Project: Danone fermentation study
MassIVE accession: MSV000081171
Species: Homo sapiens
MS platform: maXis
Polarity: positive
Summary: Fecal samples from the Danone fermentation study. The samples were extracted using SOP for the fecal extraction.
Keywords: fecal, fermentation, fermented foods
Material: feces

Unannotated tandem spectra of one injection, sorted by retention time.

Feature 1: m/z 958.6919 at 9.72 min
958.6935:100 737.5019:33 679.4590:32 795.5385:26 621.4179:26 505.3351:19 447.2934:17 563.3839:17 957.1857:16 956.2130:16 911.6255:16 117.0898:15 853.5863:12 233.1726:11 796.5438:11 619.4090:11 956.7338:11 87.0465:10 389.2581:10 175.1317:10 854.5947:9 956.9896:9 680.4674:9 955.7293:8 99.0819:8 337.1066:8 429.2790:8 738.5140:8

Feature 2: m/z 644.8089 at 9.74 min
267.1779:100 186.1247:96 117.0910:94 621.4230:81 447.2911:80 244.1660:79 389.2484:64 305.8715:61 505.3381:59 563.3721:53 467.3065:50 233.1777:49 99.0804:48 409.2672:46 438.2910:45 157.1230:45 248.1604:44 175.1313:43 215.1446:42 467.8101:38 228.8194:37 273.1804:37 81.0309:35 325.2187:32 390.2552:32 331.2293:32 380.2490:32 351.2277:30

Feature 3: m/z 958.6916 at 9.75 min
958.6913:100 679.4668:23 737.5052:19 795.5449:18 505.3354:13 563.3752:13 117.0899:13 955.7016:12 621.4204:11 957.1764:11 956.2086:10 738.5047:9 175.1344:8 447.2987:7 796.5584:7 389.2497:7 853.5843:7 956.7224:6 949.6695:6 911.6205:5 950.1927:5 331.2272:5 680.4659:5 101.0938:4 99.0775:4 244.1637:4 956.6558:4 950.6933:4

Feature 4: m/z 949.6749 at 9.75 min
946.1476:100 946.6448:68 945.6539:64 117.0907:57 175.1324:50 679.4615:38 947.1516:37 115.0752:34 244.1668:34 101.0956:32 563.3807:31 99.0785:30 505.3367:29 447.2911:29 795.5515:27 302.2116:26 273.1865:25 949.6748:24 233.1746:23 621.4311:22 853.5799:22 737.5014:22 911.6321:20 291.2151:20 157.1220:19 159.1370:19 118.0937:18 87.0441:18

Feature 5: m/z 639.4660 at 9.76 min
247.8283:100 81.0310:69 447.2999:67 117.0894:66 409.2661:63 467.3041:57 273.1866:52 175.1302:51 267.1792:50 438.2889:50 389.2512:45 380.2469:45 337.1072:37 99.0800:35 248.1680:33 438.7883:33 621.4210:33 233.1761:31 563.3781:30 496.3405:29 505.3307:28 215.1425:26 302.2041:26 331.2303:26 157.1022:25 466.2986:24 545.3648:24 351.2255:24

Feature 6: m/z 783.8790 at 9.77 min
783.8731:100 782.2150:27 781.8779:27 87.0439:22 781.5459:20 781.2085:14 117.0895:13 445.2368:8 159.1388:7 781.2902:6 679.4497:6 725.8091:6 648.4623:6 175.1351:5 779.5895:5 621.4213:5 776.5790:5 438.2841:5 780.5599:5 565.3969:5 698.4608:5 698.9676:5 781.8046:5 699.0229:4

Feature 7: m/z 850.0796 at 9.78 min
850.0758:100 847.0928:33 847.6021:25 848.0958:19 846.5878:7 157.1228:6 81.0322:6 99.0791:5 846.6656:5 115.0825:5 322.2199:5 805.5394:4 848.0365:4 848.4333:4 215.1665:4 847.0255:4 827.0541:4 503.3155:4 87.0476:3 101.0954:3 845.5532:3 847.4468:3 317.7093:3 233.1810:3 846.2540:3 608.9636:3 732.3708:3 355.0774:2

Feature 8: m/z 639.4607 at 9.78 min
438.2905:100 505.3332:80 447.2929:72 117.0919:70 244.1659:65 467.3067:63 496.3299:59 380.2407:58 99.0813:56 563.3752:55 81.0309:54 175.1375:54 389.2561:51 337.1080:49 267.1807:47 409.2724:46 233.1760:44 467.8157:44 525.3500:44 351.2225:40 101.0967:39 215.1426:34 621.4276:32 313.1965:30 438.7895:30 380.7504:30 331.2276:29 186.1267:28

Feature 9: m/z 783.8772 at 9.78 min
783.8749:100 782.2243:23 781.8866:22 87.0435:15 781.5421:13 273.1909:8 781.2064:7 117.0923:6 380.2456:6 780.5771:5 496.8279:5 447.2793:4 554.3823:4 118.0927:4 445.2358:4 781.6683:4 344.9199:4 779.8952:4 780.9076:4 337.1057:4 777.5652:4 613.3414:4 780.6691:4 582.8863:4

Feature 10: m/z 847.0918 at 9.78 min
844.0646:100 843.5637:83 844.5684:73 826.5654:52 847.0945:41 845.0631:36 157.1232:30 99.0824:21 827.5814:19 843.9869:17 337.1046:17 805.5532:16 843.6573:14 677.5142:13 797.5361:13 805.5122:13 845.2292:12 195.1560:11 827.0585:11 678.5096:11 87.0422:11 798.0596:11 117.0905:10 759.5197:10 821.0906:10 675.9767:10 355.0674:9 149.0969:9

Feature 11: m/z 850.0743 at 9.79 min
850.0766:100 847.5957:39 847.1017:17 848.0932:12 827.5803:10 846.6462:10 293.2041:10 826.5732:8 99.0798:7 827.0795:6 337.1061:6 81.0326:6 233.1747:6 157.1212:5 797.5470:5 846.5849:5 365.1398:5 799.0623:5 235.1652:4 808.0035:4 847.0316:4 847.9264:4 101.0737:4 806.5844:4 682.9761:3 846.0645:3 345.2244:3 417.0544:3

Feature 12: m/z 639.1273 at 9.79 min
409.2675:100 447.2915:98 117.0916:91 438.2873:82 563.3704:75 175.1341:73 247.8294:72 505.3379:63 380.2471:62 389.2500:60 467.3114:54 496.3336:53 81.0302:51 325.2000:51 337.1071:50 267.1762:47 621.4276:46 438.7868:44 248.1644:41 525.3461:41 554.3740:41 157.0996:37 186.1234:36 215.1441:35 244.1647:35 351.2310:35 302.2144:34 273.1862:33

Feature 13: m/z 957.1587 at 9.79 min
957.1656:100 621.4221:90 679.4558:84 795.5477:81 853.5831:59 117.0904:58 563.3756:57 737.5048:55 175.1314:47 87.0436:44 447.2899:44 505.3349:43 911.6254:41 796.5514:40 937.1414:39 99.0787:31 389.2483:29 680.4642:29 115.0743:29 936.6381:28 954.6816:28 738.5012:28 331.2130:28 371.2381:27 937.6385:23 622.4191:23 81.0312:22 912.6373:21

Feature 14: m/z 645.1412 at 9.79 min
447.2950:100 621.4237:86 389.2518:85 117.0911:84 563.3777:83 505.3358:68 267.1761:62 409.2613:60 467.3144:60 247.8334:57 305.8727:56 233.1746:53 313.1954:52 325.2204:52 175.1315:49 438.7896:47 380.2501:47 622.4261:44 186.1241:44 81.0300:44 506.3436:42 99.0804:41 215.1407:40 101.0972:38 564.3799:35 286.8573:34 306.2064:33 273.1855:32

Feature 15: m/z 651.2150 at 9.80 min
648.1089:100 648.4437:95 648.7778:65 337.1042:27 649.1136:26 649.4429:12 338.1067:5

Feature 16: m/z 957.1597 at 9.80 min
957.1630:100 87.0439:62 621.4146:45 795.5388:41 853.5825:39 679.4614:38 175.1325:33 737.5034:30 936.6320:29 937.1459:28 99.0803:27 505.3311:27 911.6213:27 563.3774:22 796.5524:22 447.2900:22 680.4551:19 854.5930:19 954.6892:18 117.0923:18 215.1426:17 337.1077:16 937.6464:14 912.6247:13 622.4196:13 389.2529:12 949.6890:12 186.1219:12

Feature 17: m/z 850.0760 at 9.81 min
850.0794:100 847.6224:30 847.1002:25 826.5703:20 827.0794:15 848.1011:10 828.0934:8 545.3581:7 846.5680:7 805.5375:7 680.5354:6 717.4862:6 87.0421:6 829.0595:5 806.5419:5 204.1295:5 729.1694:5 816.2325:5 827.5580:5 845.6003:5 848.2810:5 334.1880:4 215.1678:4 737.5194:4 739.4564:4 809.0028:4 123.0779:4 353.2266:4

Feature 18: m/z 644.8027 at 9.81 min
447.2927:100 247.8302:73 563.3767:73 389.2512:64 438.2874:64 117.0908:59 621.4215:51 267.1762:51 186.1234:48 273.1912:47 409.2661:45 215.1437:44 305.8741:43 505.3350:42 99.0805:42 81.0304:38 175.1319:38 101.0954:32 244.1650:27 467.3035:26 622.4271:24 331.2144:23 371.2448:23 641.1103:22 313.2022:21 325.2214:21 286.8586:19 503.3151:19

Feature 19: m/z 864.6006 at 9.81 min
864.6002:100 860.9088:26 862.6123:25 862.6605:20 861.5883:17 860.5769:13 157.1216:12 862.2783:12 861.6642:12 861.2292:12 337.0951:11 862.7303:11 145.0852:10 117.0938:10 861.9023:10 264.1780:9 669.4428:9 255.2268:9 582.4238:9 339.2565:9 229.1556:8 845.5659:8 862.0147:8 861.1383:8 862.1275:7 844.0820:7 862.0974:7 354.2404:7

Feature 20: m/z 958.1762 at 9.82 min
958.1826:100 87.0441:18 737.5045:16 117.0905:16 679.4625:14 621.4181:13 955.7173:12 936.6422:12 853.5846:10 563.3752:9 911.6284:9 795.5482:8 505.3362:7 955.1812:7 937.1358:7 954.6891:6 956.2018:6 854.5959:6 447.2930:6 233.1722:5 371.2378:5 738.5112:5 796.5497:5 950.1777:5 680.4655:5 389.2594:4 448.2914:4 101.0956:4

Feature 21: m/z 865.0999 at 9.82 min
865.0995:100 862.1415:23 861.2505:18 862.6255:18 863.5704:17 860.9290:14 861.5729:12 87.0432:12 863.1314:10 157.1278:10 255.2314:9 860.5570:9 117.0875:8 365.1385:7 264.1788:7 550.4379:6 380.2699:6 863.4783:6 707.4883:5 783.8729:5 784.5237:5 861.7712:5 190.9056:5 805.1847:5 177.1225:5 215.1353:5 701.4122:5 850.8097:5

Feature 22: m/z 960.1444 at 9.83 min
960.1435:100 958.1822:48 957.6693:32 957.1624:24 937.1361:7 87.0433:6 737.5032:6 936.6365:6 937.6516:6 505.3312:5 795.5439:5 621.4209:5 853.5899:4 117.0905:4 563.3737:4 679.4580:3 911.6271:3 175.1337:3 447.2942:3 738.5108:3 956.2000:3 233.1736:3 313.1958:3 956.7059:3 796.5528:3 389.2524:2 908.1149:2 99.0803:2

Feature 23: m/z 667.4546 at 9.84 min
667.4578:100 365.1357:48 325.2112:38 447.2920:24 385.2317:20 665.5233:18 665.8125:17 664.4531:17 117.0909:16 389.2442:16 665.1296:16 350.2322:15 87.0432:13 648.7667:12 228.8213:12 480.4862:12 496.2567:11 665.5900:11 646.9338:11 647.4523:11 562.3790:11 417.2495:11 227.8168:10 621.4158:10 665.9438:10 381.3743:10 561.3636:10 99.0794:9

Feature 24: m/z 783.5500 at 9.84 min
781.8810:100 781.2067:51 87.0424:46 175.1328:40 779.5322:38 445.2323:34 780.5591:33 781.5227:31 780.5137:31 496.3366:30 438.3005:28 779.5927:27 200.1206:27 157.1204:26 371.2362:25 621.4116:25 447.2893:25 505.3406:24 305.8666:23 255.2200:22 781.8220:21 780.6622:20 762.5118:20 108.0854:19 409.2742:19 603.4068:18 99.0806:18 233.1750:18

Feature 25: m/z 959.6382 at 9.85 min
959.6429:100 957.6651:33 957.1676:32 87.0440:9 936.6392:9 937.1376:7 679.4612:6 563.3816:5 737.5026:5 795.5505:4 621.4250:4 937.6390:4 955.6968:4 911.6265:4 853.5851:3 506.3351:3 233.1747:3 117.0894:3 203.1300:3 175.1311:3 912.6387:3 389.2462:3 447.2925:2 956.2144:2 938.1478:2 957.0749:2 505.3309:2 622.4312:2

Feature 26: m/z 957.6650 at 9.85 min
957.6678:100 87.0436:53 937.1463:36 936.6506:33 621.4152:29 955.7084:23 447.2971:23 795.5435:22 796.5501:19 117.0899:19 505.3319:19 563.3761:19 679.4632:18 954.6761:18 937.6348:17 938.1426:17 853.5889:16 81.0311:15 737.5031:15 680.4627:12 175.1315:12 233.1724:10 955.1929:10 157.1168:10 203.1279:10 911.6320:10 99.0802:10 854.5986:9

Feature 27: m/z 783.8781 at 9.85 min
783.8749:100 781.8766:21 782.2237:21 781.5338:11 781.5751:10 445.2350:7 780.5094:7 117.0918:7 782.3004:7 363.9143:6 276.8458:6 233.1754:6 496.3365:6 175.1331:6 267.1792:5 87.0450:5 108.0849:5 99.0803:5 779.5215:5 255.2163:5 776.5540:5 81.0295:4 421.9598:4 525.3517:4 738.5045:4 554.8907:4 469.3063:4

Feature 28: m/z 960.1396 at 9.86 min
960.1418:100 958.1799:32 957.6653:31 957.1620:26 87.0437:7 937.1381:7 936.6446:6 563.3782:6 505.3358:4 737.5132:4 621.4169:3 795.5441:3 679.4628:3 853.5822:3 937.6262:3 913.6357:2 911.6390:2 447.2939:2 117.0908:2 958.5931:2 88.0478:2 949.6767:2 101.0945:2 956.1979:2 956.9682:2 957.3369:2 907.6072:2 81.0299:1

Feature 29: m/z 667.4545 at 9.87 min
667.4541:100 365.1344:10 366.1376:7 496.3374:7 505.3375:7 233.1776:7 621.4272:7 665.4672:6 665.8029:6 325.1949:5 664.4724:5 648.1036:5 467.8128:5 647.4039:5 389.2415:4 101.0723:4 186.1262:4 230.1459:4 83.0815:4 503.3243:4 227.8138:4 331.7452:4 648.6505:4 665.1208:4

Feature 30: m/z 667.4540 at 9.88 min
667.4541:100 117.0903:13 244.1670:9 665.7955:8 365.1342:7 81.0309:7 215.1434:6 665.4658:5 186.1242:5 325.2024:5 621.4127:5 175.1338:4 665.5710:4 101.0976:4 157.1208:4 664.4758:4 665.5383:4 665.9243:4 267.1758:4 438.7922:4 273.1865:3 665.1321:3 648.1058:3 660.4628:3 665.3870:3

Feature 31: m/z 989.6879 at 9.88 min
989.6827:100 987.7029:22 987.2075:17 986.6790:13 986.1915:11 175.1331:9 795.5472:7 447.3018:6 117.0914:6 961.1600:6 337.1027:5 679.4735:5 853.5782:4 960.1464:4 960.6770:4 157.1265:4 233.1767:4 360.2661:4 902.0986:4 985.6830:4 911.6248:3 959.6681:3 987.6317:3 193.1155:3 87.0421:3 332.2062:3 987.0808:3 273.1781:3

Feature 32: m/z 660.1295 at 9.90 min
657.7759:100 657.4399:69 658.1103:56 233.1729:50 81.0306:37 186.1285:31 658.4445:30 437.2800:29 409.2673:27 117.0884:27 657.1127:22 380.2501:22 302.2086:22 337.1111:22 313.1969:21 447.2931:20 657.5075:20 525.8510:17 561.3692:16 409.7730:16 496.3217:16 503.3342:16 373.2442:15 389.2506:15 227.8093:15 496.8404:15 248.1670:13 394.3585:13

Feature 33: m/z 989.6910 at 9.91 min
989.6874:100 987.2133:18 987.7139:14 986.6960:8 679.4509:4 986.2094:4 117.0913:3 737.4941:3 937.9739:3 911.6350:2 912.6489:2 796.5405:2 961.1570:2 603.4189:2 853.5880:2 389.2657:2 795.5126:2 233.1616:2 959.6467:2 939.3172:2 81.0313:2 338.1068:2 389.2436:2 938.6194:2 960.6631:2 979.7037:2 233.1773:2 505.3265:2

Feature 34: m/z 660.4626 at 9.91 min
657.7748:100 657.4495:86 117.0894:48 658.1004:42 157.1207:33 389.2473:31 467.3090:29 351.2296:28 247.8324:27 621.4219:27 660.4565:25 658.4397:23 337.1075:22 447.2961:22 380.7448:22 563.3812:21 657.1021:20 657.5121:17 657.5403:17 175.1315:16 505.3312:15 525.8611:15 87.0458:15 81.0323:14 379.2524:14 658.1830:14 215.1389:14 233.1768:14

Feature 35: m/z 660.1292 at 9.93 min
657.7769:100 657.4415:96 658.1146:44 247.8311:41 658.4428:37 81.0319:30 657.5245:27 117.0898:26 467.3078:25 233.1720:22 99.0795:21 267.1792:19 101.0933:19 506.3429:19 87.0431:17 380.2500:17 215.1481:16 247.1550:15 175.1309:15 273.1936:14 244.1650:14 389.2547:13 447.2821:13 505.3385:13 633.4306:13 658.5378:13 365.1408:13 545.3690:12

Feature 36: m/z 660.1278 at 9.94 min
657.7764:100 657.4446:54 117.0899:46 658.1111:35 658.4457:28 273.1884:23 247.8293:22 175.1298:21 467.3078:21 409.2677:20 267.1758:20 233.1765:19 389.2490:17 185.1157:16 81.0308:16 115.0737:15 305.2050:15 380.2471:14 621.4168:14 505.3383:14 447.2958:14 186.1233:13 286.8586:13 438.2852:13 445.2793:12 563.3692:12 657.5064:12 305.8672:12

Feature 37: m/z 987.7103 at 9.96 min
987.7117:100 621.4288:19 737.4959:19 986.1793:16 853.5922:16 563.3802:16 175.1330:15 505.3385:14 795.5517:14 679.4593:14 969.6863:11 389.2542:11 117.0882:11 984.7198:11 738.5064:10 619.3940:9 854.5876:9 447.2953:8 985.7358:8 979.2158:8 255.1606:8 966.1550:8 966.6649:8 101.0925:8 99.0799:7 985.3709:6 186.1210:6 445.2760:6

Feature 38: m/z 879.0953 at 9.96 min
879.0990:100 876.1200:34 877.1277:22 876.6312:16 206.1445:9 875.6713:9 875.6253:9 365.1328:9 856.0919:9 487.3108:6 874.6323:6 876.9263:6 856.6136:6 876.6935:5 855.6060:5 874.9067:5 117.0878:5 99.0738:5 313.1909:5 469.2365:5 861.2690:5 777.5448:5 823.5800:5 876.2957:4 273.2042:4 714.2944:4 683.5961:4 875.3099:4

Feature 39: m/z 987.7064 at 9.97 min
987.7070:100 986.1957:59 737.4982:28 87.0439:26 853.5832:25 621.4257:24 679.4568:23 795.5357:23 984.7352:21 505.3356:21 175.1314:18 389.2501:16 313.1988:16 966.1625:15 912.6364:14 985.2381:13 563.3679:13 911.6235:12 969.6726:12 738.4880:11 965.6520:11 796.5463:10 99.0800:10 117.0935:9 233.1750:9 564.3804:8 985.7346:8 619.3938:8

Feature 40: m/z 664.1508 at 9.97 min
505.3352:100 117.0919:96 267.1769:93 447.2921:90 81.0306:88 247.8311:82 621.4172:81 233.1763:77 563.3752:77 175.1321:75 409.2665:75 101.0951:74 244.1613:67 389.2531:58 331.2124:57 186.1235:55 429.2803:51 87.0439:49 438.2839:47 99.0804:45 157.1034:45 342.2191:44 525.3398:44 157.1219:44 380.2458:42 467.3057:41 273.1847:38 622.4155:38

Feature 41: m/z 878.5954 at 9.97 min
878.5940:100 876.1217:21 876.6176:20 855.6015:8 857.0945:7 874.6013:7 875.6799:6 337.0990:5 264.1817:4 874.7180:4 856.0782:4 876.2853:4 217.1087:4 175.1412:3 371.2417:3 679.4396:3 875.5718:3 868.1410:3 698.4810:3 876.5106:3 826.5645:3 877.0464:3 707.5136:3 157.1182:2 819.0656:2 874.6621:2 227.1784:2 676.7662:2

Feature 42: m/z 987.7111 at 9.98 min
987.7133:100 986.1918:50 621.4279:24 853.5902:24 679.4567:23 87.0438:22 911.6254:20 795.5341:20 505.3342:16 983.7083:16 117.0883:16 175.1326:16 563.3749:15 738.5089:14 737.4980:13 99.0776:9 969.6863:9 233.1756:9 796.5396:9 965.6532:9 186.1228:8 447.2992:8 680.4598:8 967.6531:8 622.4241:8 564.3673:8 337.1012:7 984.7528:7

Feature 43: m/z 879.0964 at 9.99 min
879.0952:100 876.6140:42 877.1234:25 855.5944:25 876.1194:23 856.0943:17 876.7038:15 856.6054:11 858.5891:9 875.2267:8 876.7572:8 337.1007:7 875.5722:7 545.3730:6 845.0775:6 264.2021:6 858.0629:6 874.9172:6 99.0802:6 365.1364:5 631.9336:5 857.5768:5 158.1289:5 401.3230:5 827.0734:5 197.0946:5 875.1331:5 826.5406:4

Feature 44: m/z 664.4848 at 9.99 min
117.0901:100 447.2932:86 621.4156:84 409.2731:82 175.1328:75 389.2528:74 87.0441:73 505.3317:66 438.7910:61 99.0798:60 157.1212:58 81.0300:57 267.1790:57 331.2193:57 563.3702:53 305.8660:52 186.1224:51 438.2892:49 325.2180:46 380.2470:43 286.8524:41 215.1412:40 603.4105:39 467.3082:39 248.1638:34 233.1734:34

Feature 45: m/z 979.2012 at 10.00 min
975.1570:100 273.1848:70 117.0907:57 679.4588:53 331.2289:47 975.6627:46 87.0464:44 737.4999:42 157.1247:39 302.2085:39 389.2648:39 175.1328:38 233.1751:37 563.3735:36 99.0814:35 795.5389:35 621.4147:32 447.2932:29 115.0747:28 853.5912:27 101.0974:25 976.1849:25 244.1664:21 264.1842:21 287.1864:21 796.5491:20 337.1016:19 974.6244:19

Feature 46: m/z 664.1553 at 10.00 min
447.2951:100 505.3402:89 117.0909:83 305.8682:76 563.3825:75 87.0442:70 438.2900:67 409.2710:66 389.2518:63 186.1223:58 325.2236:58 247.8272:58 99.0811:57 496.3332:54 525.3501:52 175.1315:50 267.1752:49 233.1744:48 621.4144:46 302.2080:45 351.2279:45 313.1990:44 467.3117:44 380.2503:42 81.0284:42 157.1170:40 215.1451:37 467.8081:35

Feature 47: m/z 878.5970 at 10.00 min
878.6004:100 876.6218:23 876.1199:13 875.1123:10 855.5870:7 874.6109:6 875.6766:5 337.1061:5 856.0987:5 566.4415:4 81.0338:4 856.5554:4 206.1460:3 857.0927:3 876.7028:3 875.2472:3 175.1143:3 875.5490:3 313.1921:3 724.5337:3 745.5092:3 686.4612:3 870.7118:3 293.2082:3 563.4138:3 783.9447:3 809.5226:3 679.4050:2

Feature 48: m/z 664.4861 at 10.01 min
117.0913:100 447.2964:97 505.3353:97 215.1451:79 621.4187:77 438.2901:74 409.2683:72 563.3798:69 267.1763:67 305.8704:64 81.0301:63 186.1263:62 389.2525:60 247.8282:57 467.3080:49 101.0954:48 87.0434:48 564.3814:47 273.1890:44 496.3282:42 175.1339:41 244.1714:40 380.2443:40 371.2404:40 99.0801:40 554.3723:38 331.2122:35 467.8136:35

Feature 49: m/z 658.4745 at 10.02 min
117.0908:100 467.3080:84 247.8322:81 81.0297:76 380.2464:73 267.1790:72 447.2908:58 175.1336:55 505.3378:49 305.8739:43 313.1977:41 186.1238:40 496.3340:40 525.3538:37 438.2913:35 157.1229:35 409.2647:34 496.8350:34 621.4241:33 438.7845:32 273.1847:32 215.1458:30 389.2524:29 331.2309:26 563.3829:25 99.0814:24 409.7643:23 583.3966:23

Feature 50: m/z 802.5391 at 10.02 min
802.5400:100 800.8850:51 800.5483:47 799.6322:27 801.0370:16 337.1100:16 799.5659:15 261.1718:11 800.6250:11 533.3347:11 784.8594:10 559.4027:10 241.1009:9 588.9114:9 229.1440:9 800.0250:9 157.1229:9 799.0438:8 731.1691:8 87.0462:8 422.2794:8 595.7500:8 640.4397:8 792.8157:8 338.1027:7 605.2694:7 258.1629:7 799.0031:7

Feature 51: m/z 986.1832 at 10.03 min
986.1865:100 87.0440:45 853.5880:41 737.5043:37 965.6601:33 984.2040:33 621.4207:29 795.5411:26 966.1678:25 679.4623:25 563.3719:24 447.2977:22 505.3349:22 175.1327:21 157.1220:20 966.6682:19 854.5895:16 203.1270:16 983.6923:15 911.6401:15 738.5055:15 912.6295:14 622.4335:13 967.1615:13 117.0922:12 255.1600:12 389.2555:12 943.1556:12
